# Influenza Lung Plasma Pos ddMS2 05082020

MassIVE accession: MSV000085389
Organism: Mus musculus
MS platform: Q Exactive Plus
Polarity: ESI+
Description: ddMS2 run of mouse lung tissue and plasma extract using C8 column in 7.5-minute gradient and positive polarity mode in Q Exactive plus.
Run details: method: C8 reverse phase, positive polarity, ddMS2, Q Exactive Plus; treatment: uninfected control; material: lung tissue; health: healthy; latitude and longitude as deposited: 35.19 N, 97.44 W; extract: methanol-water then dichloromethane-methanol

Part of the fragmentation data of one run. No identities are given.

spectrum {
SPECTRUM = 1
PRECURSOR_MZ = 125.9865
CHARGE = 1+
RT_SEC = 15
ProductMz	INTENSITY [%]
56.966	3
84.960	100
102.971	15
108.012	18
109.077	10
120.981	4
}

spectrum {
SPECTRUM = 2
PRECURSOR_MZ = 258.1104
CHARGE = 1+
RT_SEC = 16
ProductMz	INTENSITY [%]
60.082	7
86.097	17
98.985	3
104.108	100
125.000	22
184.074	10
199.991	4
258.111	30
}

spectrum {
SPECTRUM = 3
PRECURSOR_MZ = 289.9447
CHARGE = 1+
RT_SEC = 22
ProductMz	INTENSITY [%]
58.066	8
62.983	2
76.040	3
80.949	4
84.045	4
121.029	4
124.938	3
142.949	12
161.092	6
164.931	3
169.986	100
172.953	3
192.025	11
266.896	4
271.935	4
276.008	2
289.944	8
}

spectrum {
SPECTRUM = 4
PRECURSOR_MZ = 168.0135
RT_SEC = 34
ProductMz	INTENSITY [%]
80.946	3
84.960	18
85.964	4
102.971	3
112.972	3
116.967	17
120.081	3
122.088	2
126.956	2
126.987	3
130.982	74
140.952	2
142.983	2
144.998	100
153.998	2
168.014	3
}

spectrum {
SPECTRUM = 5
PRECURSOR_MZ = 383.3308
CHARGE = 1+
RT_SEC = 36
ProductMz	INTENSITY [%]
57.071	6
67.055	6
69.071	11
71.087	4
79.055	7
81.071	36
91.055	5
93.071	9
95.086	22
105.070	5
107.086	8
109.102	11
121.102	5
135.118	8
145.101	5
147.117	11
266.973	4
383.331	100
}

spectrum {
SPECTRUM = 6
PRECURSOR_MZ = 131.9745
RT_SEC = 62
ProductMz	INTENSITY [%]
56.966	2
60.987	2
69.071	3
78.998	4
80.994	5
86.061	3
86.097	100
87.045	2
90.904	33
97.008	11
99.004	49
108.915	3
122.020	90
126.998	2
}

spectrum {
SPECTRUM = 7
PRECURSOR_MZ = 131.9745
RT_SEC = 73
ProductMz	INTENSITY [%]
60.988	4
69.071	5
78.998	3
80.993	3
86.061	3
86.097	97
90.904	30
97.008	10
99.004	53
104.009	3
108.914	3
122.020	100
125.962	2
}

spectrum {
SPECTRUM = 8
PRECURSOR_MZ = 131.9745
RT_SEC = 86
ProductMz	INTENSITY [%]
60.987	2
69.071	4
78.998	5
80.994	5
84.045	2
86.097	88
90.056	2
90.904	26
97.008	12
99.004	58
104.009	3
108.914	3
122.020	100
}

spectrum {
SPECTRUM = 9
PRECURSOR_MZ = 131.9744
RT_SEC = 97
ProductMz	INTENSITY [%]
56.966	3
60.987	3
69.071	5
72.938	2
78.998	4
80.993	3
86.061	3
86.097	85
90.056	2
90.904	24
97.008	9
99.004	58
104.009	3
108.914	4
122.020	100
}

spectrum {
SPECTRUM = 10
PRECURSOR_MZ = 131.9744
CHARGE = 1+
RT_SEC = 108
ProductMz	INTENSITY [%]
60.987	3
69.071	5
72.082	2
78.998	6
80.993	4
86.061	3
86.097	89
87.045	2
90.056	2
90.904	27
97.008	13
99.004	59
104.009	5
108.915	4
122.020	100
126.999	2
}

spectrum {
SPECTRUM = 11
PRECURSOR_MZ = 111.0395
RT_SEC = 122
ProductMz	INTENSITY [%]
55.055	4
56.966	9
60.045	4
77.014	2
79.000	4
79.019	3
83.050	3
83.061	4
87.005	2
88.005	100
93.071	2
94.029	2
97.010	57
106.015	3
}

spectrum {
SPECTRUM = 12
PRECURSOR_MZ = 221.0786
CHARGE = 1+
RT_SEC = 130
ProductMz	INTENSITY [%]
107.061	5
117.070	4
138.011	5
141.070	16
142.078	64
145.065	7
149.016	5
152.062	8
162.024	5
163.076	21
169.065	8
169.077	4
170.073	26
177.047	71
187.031	5
204.058	14
204.139	6
205.042	100
}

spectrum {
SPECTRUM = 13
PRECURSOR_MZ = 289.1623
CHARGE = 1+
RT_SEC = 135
ProductMz	INTENSITY [%]
56.966	5
59.915	3
62.021	4
63.934	4
84.961	5
165.089	13
195.100	12
196.889	5
265.905	5
283.012	5
289.163	100
}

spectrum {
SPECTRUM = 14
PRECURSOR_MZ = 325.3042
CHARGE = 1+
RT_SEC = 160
ProductMz	INTENSITY [%]
57.071	3
67.055	2
81.070	3
85.029	100
95.086	3
153.159	2
155.144	3
211.079	3
257.175	6
325.305	56
}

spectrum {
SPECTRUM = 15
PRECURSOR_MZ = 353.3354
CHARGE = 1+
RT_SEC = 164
ProductMz	INTENSITY [%]
85.029	100
153.159	3
285.206	5
353.336	57
}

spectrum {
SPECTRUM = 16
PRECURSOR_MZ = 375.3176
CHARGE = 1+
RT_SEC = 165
ProductMz	INTENSITY [%]
105.070	2
107.011	5
221.111	9
307.188	100
375.318	12
}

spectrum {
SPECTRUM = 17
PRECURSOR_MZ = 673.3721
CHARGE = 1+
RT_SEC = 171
ProductMz	INTENSITY [%]
69.045	4
96.056	2
177.089	100
207.099	33
253.142	3
269.137	3
283.152	36
301.161	5
329.193	2
359.206	2
377.215	2
}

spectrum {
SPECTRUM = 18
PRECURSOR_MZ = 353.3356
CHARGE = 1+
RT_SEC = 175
ProductMz	INTENSITY [%]
57.071	3
71.086	2
85.029	100
95.086	2
153.159	3
184.073	4
285.207	5
353.336	60
}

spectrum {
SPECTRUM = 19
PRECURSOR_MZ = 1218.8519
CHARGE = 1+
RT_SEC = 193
ProductMz	INTENSITY [%]
86.097	23
98.985	3
125.000	19
184.074	100
734.570	31
}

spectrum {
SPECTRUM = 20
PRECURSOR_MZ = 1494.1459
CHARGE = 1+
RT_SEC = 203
ProductMz	INTENSITY [%]
104.107	2
125.000	21
184.074	100
734.569	17
760.584	17
1494.149	21
}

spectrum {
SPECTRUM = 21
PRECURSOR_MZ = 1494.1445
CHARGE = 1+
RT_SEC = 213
ProductMz	INTENSITY [%]
104.107	2
125.000	21
184.074	100
734.570	17
760.584	17
1494.150	20
}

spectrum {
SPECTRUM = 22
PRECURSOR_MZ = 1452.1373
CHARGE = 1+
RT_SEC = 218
ProductMz	INTENSITY [%]
104.108	2
125.000	24
184.074	100
718.575	13
734.570	16
1452.138	16
}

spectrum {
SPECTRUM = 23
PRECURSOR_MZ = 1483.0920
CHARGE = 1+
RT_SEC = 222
ProductMz	INTENSITY [%]
125.000	20
184.074	100
185.077	7
734.570	15
735.573	7
736.576	4
760.584	4
}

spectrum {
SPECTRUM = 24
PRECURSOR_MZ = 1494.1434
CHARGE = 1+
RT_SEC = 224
ProductMz	INTENSITY [%]
104.108	2
125.000	20
184.074	100
734.570	17
760.584	17
1494.150	22
}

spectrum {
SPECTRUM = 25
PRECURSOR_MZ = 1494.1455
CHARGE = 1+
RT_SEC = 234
ProductMz	INTENSITY [%]
104.108	2
125.000	22
184.074	100
185.077	2
706.538	3
732.554	4
734.570	8
760.585	8
762.600	4
788.615	3
1494.150	20
}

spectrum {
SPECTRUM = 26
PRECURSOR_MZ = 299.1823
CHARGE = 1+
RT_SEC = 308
ProductMz	INTENSITY [%]
52.044	4
57.071	4
83.087	4
100.076	6
110.990	4
235.097	4
253.177	7
299.183	100
}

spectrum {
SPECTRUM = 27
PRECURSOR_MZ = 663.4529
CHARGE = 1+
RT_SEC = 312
ProductMz	INTENSITY [%]
57.071	55
91.055	7
105.070	3
147.117	7
153.070	3
233.036	6
251.048	17
307.110	3
327.078	100
383.141	69
439.204	83
495.267	60
551.330	71
607.393	74
663.456	18
}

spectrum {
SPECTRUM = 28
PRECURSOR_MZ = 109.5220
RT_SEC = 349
ProductMz	INTENSITY [%]
65.993	2
67.055	2
71.941	2
72.938	4
74.998	5
77.999	15
86.007	5
87.005	100
89.009	3
90.948	2
96.010	12
98.014	16
}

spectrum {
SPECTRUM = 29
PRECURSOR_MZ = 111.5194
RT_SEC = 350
ProductMz	INTENSITY [%]
57.936	3
71.074	3
79.000	4
79.997	5
88.005	100
89.003	55
97.010	55
98.008	30
100.012	5
106.015	3
107.013	3
}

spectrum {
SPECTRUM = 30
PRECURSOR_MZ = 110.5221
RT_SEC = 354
ProductMz	INTENSITY [%]
72.938	5
78.000	13
78.999	3
87.005	100
88.005	79
90.948	3
96.010	12
97.010	40
99.014	5
}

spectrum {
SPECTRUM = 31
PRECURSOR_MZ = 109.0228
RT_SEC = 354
ProductMz	INTENSITY [%]
65.993	3
67.055	6
70.943	3
71.941	5
74.998	9
77.002	15
81.071	3
84.004	3
86.007	100
88.953	2
89.009	6
95.012	11
98.014	30
109.023	9
}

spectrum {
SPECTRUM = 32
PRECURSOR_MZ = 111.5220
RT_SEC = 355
ProductMz	INTENSITY [%]
57.936	3
79.000	5
88.005	100
89.003	57
97.010	55
98.008	32
100.014	4
106.015	2
}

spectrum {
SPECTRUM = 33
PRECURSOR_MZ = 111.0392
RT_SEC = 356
ProductMz	INTENSITY [%]
79.000	4
87.005	6
88.005	100
97.010	55
106.016	3
}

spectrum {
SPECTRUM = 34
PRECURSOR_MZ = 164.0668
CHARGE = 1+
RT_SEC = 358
ProductMz	INTENSITY [%]
55.935	4
72.938	50
82.015	5
90.948	18
91.055	4
99.949	4
100.025	36
113.964	100
118.035	8
118.066	4
120.103	4
123.041	10
131.975	33
136.076	4
140.983	8
146.061	5
154.991	22
164.071	8
}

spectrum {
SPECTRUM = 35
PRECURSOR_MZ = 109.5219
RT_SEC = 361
ProductMz	INTENSITY [%]
72.938	3
78.000	14
86.007	5
87.005	100
90.948	2
96.010	10
}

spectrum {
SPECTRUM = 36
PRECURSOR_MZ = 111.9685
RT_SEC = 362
ProductMz	INTENSITY [%]
70.943	4
79.997	4
88.005	8
89.003	100
97.010	5
98.008	61
100.014	2
101.012	2
107.013	4
}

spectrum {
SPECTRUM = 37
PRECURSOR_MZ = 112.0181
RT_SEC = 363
ProductMz	INTENSITY [%]
70.943	5
79.997	5
88.005	7
89.003	100
97.010	5
98.008	50
101.012	3
107.013	3
112.019	5
}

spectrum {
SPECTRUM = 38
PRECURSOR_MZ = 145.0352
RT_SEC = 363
ProductMz	INTENSITY [%]
62.930	38
103.956	13
121.967	100
122.020	15
}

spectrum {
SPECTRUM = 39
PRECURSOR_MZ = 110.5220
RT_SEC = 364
ProductMz	INTENSITY [%]
72.938	5
77.999	14
87.005	100
88.005	19
90.948	3
96.010	10
97.010	10
99.014	3
}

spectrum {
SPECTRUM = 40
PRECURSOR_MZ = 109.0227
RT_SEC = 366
ProductMz	INTENSITY [%]
70.942	3
74.998	3
77.002	14
86.007	100
88.953	2
95.012	10
98.014	6
109.023	3
}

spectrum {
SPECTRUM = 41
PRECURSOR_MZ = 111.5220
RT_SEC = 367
ProductMz	INTENSITY [%]
56.966	7
57.936	3
60.045	3
70.943	3
77.014	2
78.999	5
79.997	2
88.005	100
89.003	62
97.010	53
98.008	35
100.014	4
106.015	3
}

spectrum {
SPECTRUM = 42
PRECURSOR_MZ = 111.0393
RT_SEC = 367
ProductMz	INTENSITY [%]
56.966	5
60.045	3
78.999	5
79.019	3
87.005	12
88.005	100
97.010	53
99.014	4
106.016	4
}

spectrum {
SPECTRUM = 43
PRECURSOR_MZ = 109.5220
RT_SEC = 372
ProductMz	INTENSITY [%]
72.938	3
78.000	13
86.007	5
87.005	100
90.948	2
96.010	12
}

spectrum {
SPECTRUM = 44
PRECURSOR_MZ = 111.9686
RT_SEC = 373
ProductMz	INTENSITY [%]
56.966	2
70.943	8
79.997	3
88.005	9
88.953	2
89.003	100
97.010	4
98.008	60
107.013	4
}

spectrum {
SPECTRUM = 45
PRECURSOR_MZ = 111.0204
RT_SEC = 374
ProductMz	INTENSITY [%]
56.966	5
60.045	3
78.000	3
79.000	4
87.005	23
88.005	100
96.010	4
97.010	53
99.014	6
106.015	4
111.021	2
}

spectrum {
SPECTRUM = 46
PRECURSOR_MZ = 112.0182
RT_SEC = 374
ProductMz	INTENSITY [%]
70.943	7
79.997	5
88.005	5
88.953	2
89.003	100
97.010	3
98.008	54
107.013	3
}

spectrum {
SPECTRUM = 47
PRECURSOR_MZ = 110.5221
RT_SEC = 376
ProductMz	INTENSITY [%]
72.938	5
78.000	13
87.005	100
88.005	22
90.948	3
96.010	11
97.010	10
99.014	2
}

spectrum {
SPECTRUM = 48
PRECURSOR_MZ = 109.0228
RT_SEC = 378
ProductMz	INTENSITY [%]
67.055	2
70.943	3
71.941	3
74.998	5
77.002	11
86.007	100
88.953	2
95.012	11
98.014	7
}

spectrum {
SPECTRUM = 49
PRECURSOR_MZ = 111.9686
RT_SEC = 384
ProductMz	INTENSITY [%]
70.943	17
79.997	4
88.005	8
88.953	4
89.003	100
97.010	5
98.008	62
107.013	4
111.969	2
}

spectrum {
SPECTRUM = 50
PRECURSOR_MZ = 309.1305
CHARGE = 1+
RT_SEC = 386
ProductMz	INTENSITY [%]
55.935	3
59.931	15
81.071	5
84.961	6
113.964	8
115.866	4
141.959	9
159.970	6
184.042	4
199.871	5
201.887	4
257.876	14
285.843	5
285.873	15
309.131	100
}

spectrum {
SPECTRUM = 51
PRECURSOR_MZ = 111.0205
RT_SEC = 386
ProductMz	INTENSITY [%]
56.966	4
72.938	2
78.000	4
78.999	3
87.005	21
88.005	100
96.010	2
97.010	57
99.014	3
106.016	4
}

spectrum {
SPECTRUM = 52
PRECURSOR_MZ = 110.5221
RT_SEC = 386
ProductMz	INTENSITY [%]
72.938	5
77.999	13
87.005	100
88.005	19
90.948	3
96.010	10
97.010	10
}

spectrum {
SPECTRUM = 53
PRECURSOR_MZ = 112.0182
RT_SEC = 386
ProductMz	INTENSITY [%]
70.943	17
79.997	3
88.005	6
88.953	5
89.003	100
97.010	4
98.008	58
107.013	3
}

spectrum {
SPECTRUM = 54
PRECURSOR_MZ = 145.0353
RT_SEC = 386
ProductMz	INTENSITY [%]
60.987	3
62.930	36
71.050	3
78.998	5
84.960	3
97.008	7
99.045	8
103.956	12
104.009	3
121.967	100
122.020	72
140.030	5
145.036	4
}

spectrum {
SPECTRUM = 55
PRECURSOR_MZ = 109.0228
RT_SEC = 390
ProductMz	INTENSITY [%]
67.055	3
70.942	3
71.941	3
74.998	7
77.002	13
84.004	2
86.007	100
95.012	12
98.014	4
}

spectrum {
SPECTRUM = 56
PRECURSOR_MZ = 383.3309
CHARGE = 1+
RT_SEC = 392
ProductMz	INTENSITY [%]
67.055	8
69.071	10
79.055	9
81.071	37
83.086	7
95.086	23
107.050	6
107.086	12
109.102	11
119.086	5
121.102	8
123.118	5
131.086	6
135.118	8
149.132	4
157.102	6
161.133	8
383.331	100
}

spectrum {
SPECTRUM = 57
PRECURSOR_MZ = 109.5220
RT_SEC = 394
ProductMz	INTENSITY [%]
72.938	4
78.000	14
86.007	3
87.005	100
96.010	12
}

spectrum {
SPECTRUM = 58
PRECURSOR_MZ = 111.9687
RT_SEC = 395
ProductMz	INTENSITY [%]
70.943	26
79.997	4
88.005	9
88.953	9
89.003	100
97.010	5
98.008	58
107.013	4
111.969	4
}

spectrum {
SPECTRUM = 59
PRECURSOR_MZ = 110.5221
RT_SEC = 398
ProductMz	INTENSITY [%]
72.938	4
77.999	14
87.005	100
88.005	30
90.948	3
96.010	10
97.010	15
}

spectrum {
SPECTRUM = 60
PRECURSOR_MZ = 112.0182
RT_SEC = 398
ProductMz	INTENSITY [%]
70.943	29
79.997	4
88.005	7
88.953	10
89.003	100
97.010	4
98.008	65
107.013	3
}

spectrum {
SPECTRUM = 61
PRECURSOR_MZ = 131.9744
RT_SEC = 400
ProductMz	INTENSITY [%]
60.987	4
69.071	5
70.892	7
72.931	4
72.938	11
80.993	6
84.045	4
86.097	90
90.904	61
90.941	3
90.948	3
97.008	10
99.004	44
108.915	4
108.951	6
122.020	100
126.999	5
}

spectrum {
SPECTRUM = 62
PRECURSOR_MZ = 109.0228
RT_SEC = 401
ProductMz	INTENSITY [%]
67.055	8
70.943	2
74.998	5
77.002	12
81.071	4
86.007	100
88.953	2
95.012	11
}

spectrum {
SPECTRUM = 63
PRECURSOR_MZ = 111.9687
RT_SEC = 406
ProductMz	INTENSITY [%]
70.943	39
79.997	3
88.005	7
88.953	13
89.003	100
97.010	4
98.008	59
107.013	4
111.969	5
}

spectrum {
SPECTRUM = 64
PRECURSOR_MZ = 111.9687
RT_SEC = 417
ProductMz	INTENSITY [%]
70.943	41
79.997	4
84.082	2
88.005	7
88.953	16
89.003	100
95.025	2
97.010	4
98.008	60
106.963	2
107.013	4
111.969	7
}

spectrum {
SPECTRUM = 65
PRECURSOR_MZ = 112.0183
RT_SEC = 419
ProductMz	INTENSITY [%]
70.943	42
79.997	4
84.081	3
88.005	6
88.953	18
89.003	100
95.025	2
97.010	4
98.008	60
106.963	2
107.013	4
}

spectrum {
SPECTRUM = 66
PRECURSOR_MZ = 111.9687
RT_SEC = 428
ProductMz	INTENSITY [%]
56.050	2
70.943	41
79.997	4
84.045	2
88.005	7
88.953	18
89.003	100
97.010	5
98.008	56
107.013	3
111.969	6
}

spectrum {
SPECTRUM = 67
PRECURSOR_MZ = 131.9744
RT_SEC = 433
ProductMz	INTENSITY [%]
60.987	4
69.071	4
71.930	3
72.931	3
72.938	8
78.998	4
80.993	6
86.097	81
89.941	3
90.904	76
97.008	7
99.004	52
108.915	9
113.964	4
122.020	100
}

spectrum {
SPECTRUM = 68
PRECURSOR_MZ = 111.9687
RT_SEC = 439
ProductMz	INTENSITY [%]
68.050	2
70.943	43
79.997	3
84.082	4
88.005	7
88.953	19
89.003	100
95.025	2
97.010	6
98.008	66
106.964	3
107.013	4
111.969	6
}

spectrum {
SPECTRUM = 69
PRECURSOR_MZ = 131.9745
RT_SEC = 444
ProductMz	INTENSITY [%]
60.987	4
69.071	4
72.938	5
78.998	7
80.994	6
85.864	2
86.097	81
90.904	73
90.949	2
97.008	10
99.004	68
104.010	3
107.951	4
108.914	8
108.951	3
113.964	3
114.055	3
122.020	100
}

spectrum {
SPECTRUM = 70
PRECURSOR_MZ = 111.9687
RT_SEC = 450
ProductMz	INTENSITY [%]
56.050	2
56.966	3
68.050	3
70.943	36
79.998	2
84.045	3
84.082	4
88.005	7
88.953	18
89.003	100
95.025	4
97.010	4
98.008	63
106.964	3
107.013	4
111.969	6
}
